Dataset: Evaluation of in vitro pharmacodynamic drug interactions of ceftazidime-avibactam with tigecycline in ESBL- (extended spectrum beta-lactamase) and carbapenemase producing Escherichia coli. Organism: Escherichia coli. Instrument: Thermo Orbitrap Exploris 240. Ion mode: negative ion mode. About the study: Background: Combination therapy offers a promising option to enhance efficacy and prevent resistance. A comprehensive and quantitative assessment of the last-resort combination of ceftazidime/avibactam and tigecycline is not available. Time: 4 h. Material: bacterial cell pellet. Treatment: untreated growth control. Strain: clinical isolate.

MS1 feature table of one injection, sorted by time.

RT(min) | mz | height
1.53 | 177.078 | 3.6e5
1.53 | 251.105 | 3.5e5
1.53 | 238.085 | 3.3e5
1.53 | 155.036 | 3.3e5
1.53 | 188.058 | 3.1e5
1.53 | 170.047 | 3.1e5
1.53 | 243.100 | 3.1e5
1.53 | 161.047 | 3.0e5
1.53 | 216.089 | 2.9e5
1.53 | 162.079 | 2.9e5
1.53 | 214.074 | 2.9e5
1.53 | 293.127 | 2.9e5
1.53 | 173.047 | 2.8e5
1.53 | 250.085 | 2.7e5
1.53 | 228.089 | 2.5e5
1.53 | 160.052 | 2.4e5
1.53 | 254.116 | 2.3e5
1.53 | 253.121 | 2.3e5
1.53 | 117.929 | 2.3e5
1.53 | 200.058 | 2.2e5
1.53 | 226.085 | 2.1e5
1.53 | 268.132 | 2.1e5
1.53 | 156.057 | 2.1e5
1.53 | 222.079 | 2.0e5
1.53 | 257.116 | 2.0e5
1.53 | 214.110 | 1.9e5
1.53 | 249.089 | 1.9e5
1.53 | 205.160 | 1.9e5
1.53 | 280.132 | 1.9e5
1.53 | 72.993 | 1.8e5
1.53 | 249.153 | 1.6e5
1.53 | 279.160 | 1.6e5
1.53 | 303.111 | 1.6e5
1.53 | 307.143 | 1.6e5
1.53 | 228.100 | 1.6e5
1.53 | 226.074 | 1.6e5
1.53 | 230.105 | 1.5e5
1.53 | 158.073 | 1.5e5
1.53 | 212.058 | 1.4e5
1.53 | 208.063 | 1.4e5
1.53 | 242.116 | 1.3e5
1.53 | 199.063 | 1.3e5
1.53 | 218.105 | 1.3e5
1.53 | 195.068 | 1.3e5
1.53 | 164.083 | 1.2e5
1.53 | 189.090 | 1.2e5
1.53 | 119.025 | 1.2e5
1.53 | 180.078 | 1.0e5
1.53 | 244.084 | 9.8e4
1.53 | 176.083 | 9.3e4
1.54 | 61.018 | 1.9e6
1.54 | 787.549 | 1.8e6
1.54 | 707.487 | 1.2e6
1.54 | 163.063 | 1.2e6
1.54 | 705.471 | 1.1e6
1.54 | 255.124 | 9.6e5
1.54 | 731.487 | 6.9e5
1.54 | 81.501 | 4.4e5
1.54 | 83.058 | 4.0e5
1.54 | 717.471 | 3.0e5
1.54 | 160.063 | 2.4e5
1.54 | 801.565 | 2.1e5
1.54 | 215.105 | 2.0e5
1.54 | 84.616 | 1.9e5
1.54 | 164.047 | 1.8e5
1.54 | 79.944 | 1.4e5
1.54 | 191.058 | 1.1e5
1.54 | 165.041 | 1.1e5
1.55 | 131.036 | 1.9e6
1.55 | 201.000 | 1.1e6
1.55 | 691.455 | 6.0e5
1.55 | 104.026 | 5.3e5
1.55 | 845.657 | 4.6e5
1.55 | 679.455 | 3.7e5
1.55 | 202.997 | 3.1e5
1.55 | 665.440 | 2.4e5
1.55 | 162.067 | 2.4e5
1.55 | 81.046 | 2.1e5
1.55 | 135.020 | 2.0e5
1.55 | 94.005 | 1.9e5
1.55 | 142.041 | 1.7e5
1.55 | 659.466 | 1.7e5
1.55 | 178.062 | 1.4e5
1.55 | 174.042 | 1.4e5
1.55 | 93.029 | 1.0e5
1.55 | 64.019 | 1.0e5
1.55 | 119.062 | 9.7e4
1.56 | 112.986 | 2.2e6
1.56 | 230.983 | 1.6e6
1.56 | 269.140 | 1.5e6
1.56 | 99.020 | 1.2e6
1.56 | 90.010 | 1.1e6
1.56 | 108.020 | 8.0e5
1.56 | 687.980 | 4.2e5
1.56 | 285.134 | 2.6e5
1.56 | 645.450 | 1.8e5
1.56 | 96.960 | 1.8e5
1.56 | 203.940 | 1.7e5
1.56 | 96.009 | 1.6e5
1.56 | 85.004 | 1.5e5
1.56 | 239.970 | 1.1e5
1.56 | 65.007 | 9.8e4
1.57 | 115.077 | 2.1e6
1.57 | 209.155 | 1.9e6
1.57 | 674.476 | 1.9e6
1.57 | 114.936 | 1.5e6
1.57 | 509.289 | 1.4e6
1.57 | 676.492 | 1.4e6
1.57 | 181.018 | 1.4e6
1.57 | 660.460 | 1.3e6
1.57 | 756.554 | 1.3e6
1.57 | 85.030 | 1.2e6
1.57 | 313.036 | 1.2e6
1.57 | 459.206 | 1.2e6
1.57 | 78.057 | 1.1e6
1.57 | 197.082 | 1.1e6
1.57 | 483.273 | 1.0e6
1.57 | 266.075 | 9.4e5
1.57 | 700.490 | 7.2e5
1.57 | 116.935 | 7.1e5
1.57 | 634.445 | 6.0e5
1.57 | 499.237 | 6.0e5
1.57 | 147.947 | 5.7e5
1.57 | 321.138 | 5.0e5
1.57 | 216.994 | 4.6e5
1.57 | 185.118 | 4.5e5
1.57 | 686.472 | 4.2e5
1.57 | 495.273 | 4.1e5
1.57 | 257.140 | 3.9e5
1.57 | 206.960 | 3.5e5
1.57 | 201.150 | 3.4e5
1.57 | 101.025 | 3.3e5
1.57 | 648.461 | 3.3e5
1.57 | 215.129 | 3.2e5
1.57 | 155.072 | 3.1e5
1.57 | 267.091 | 3.0e5
1.57 | 130.931 | 2.9e5
1.57 | 241.145 | 2.7e5
1.57 | 273.134 | 2.3e5
1.57 | 461.294 | 2.2e5
1.57 | 245.140 | 1.9e5
1.57 | 770.570 | 1.8e5
1.57 | 243.160 | 1.7e5
1.57 | 183.139 | 1.7e5
1.57 | 243.124 | 1.7e5
1.57 | 217.145 | 1.7e5
1.57 | 327.181 | 1.5e5
1.57 | 213.150 | 1.4e5
1.57 | 325.166 | 1.3e5
1.57 | 193.087 | 1.1e5
1.57 | 213.078 | 1.0e5
1.57 | 221.031 | 9.9e4
1.57 | 285.207 | 9.1e4
1.57 | 704.487 | 8.9e4
1.59 | 177.092 | 1.8e6
1.59 | 194.974 | 1.2e6
1.59 | 163.077 | 1.2e6
1.59 | 123.902 | 1.2e6
1.59 | 173.118 | 1.1e6
1.59 | 214.833 | 1.1e6
1.59 | 212.835 | 1.1e6
1.59 | 187.134 | 9.8e5
1.59 | 125.036 | 9.7e5
1.59 | 251.059 | 9.6e5
1.59 | 157.087 | 8.8e5
1.59 | 163.040 | 7.8e5
1.59 | 227.129 | 6.3e5
1.59 | 371.117 | 6.0e5
1.59 | 71.014 | 5.6e5
1.59 | 183.103 | 5.2e5
1.59 | 125.900 | 4.5e5
1.59 | 196.972 | 4.4e5
1.59 | 169.087 | 4.1e5
1.59 | 159.103 | 3.8e5
1.59 | 216.831 | 3.8e5
1.59 | 125.899 | 3.7e5
1.59 | 167.038 | 3.6e5
1.59 | 213.113 | 3.6e5
1.59 | 211.098 | 3.4e5
1.59 | 241.031 | 3.2e5
1.59 | 169.098 | 3.2e5
1.59 | 205.087 | 3.1e5
1.59 | 229.145 | 3.1e5
1.59 | 149.945 | 3.0e5
1.59 | 199.098 | 2.9e5
1.59 | 187.098 | 2.7e5
1.59 | 239.060 | 2.5e5
1.59 | 227.093 | 2.5e5
1.59 | 231.160 | 2.4e5
1.59 | 201.113 | 2.3e5
1.59 | 259.109 | 2.1e5
1.59 | 321.101 | 1.8e5
1.59 | 158.871 | 1.7e5
1.59 | 136.863 | 1.6e5
1.59 | 127.897 | 1.6e5
1.59 | 204.935 | 1.5e5
1.59 | 492.310 | 1.5e5
1.59 | 127.077 | 1.4e5
1.59 | 199.007 | 1.3e5
1.59 | 233.985 | 1.1e5
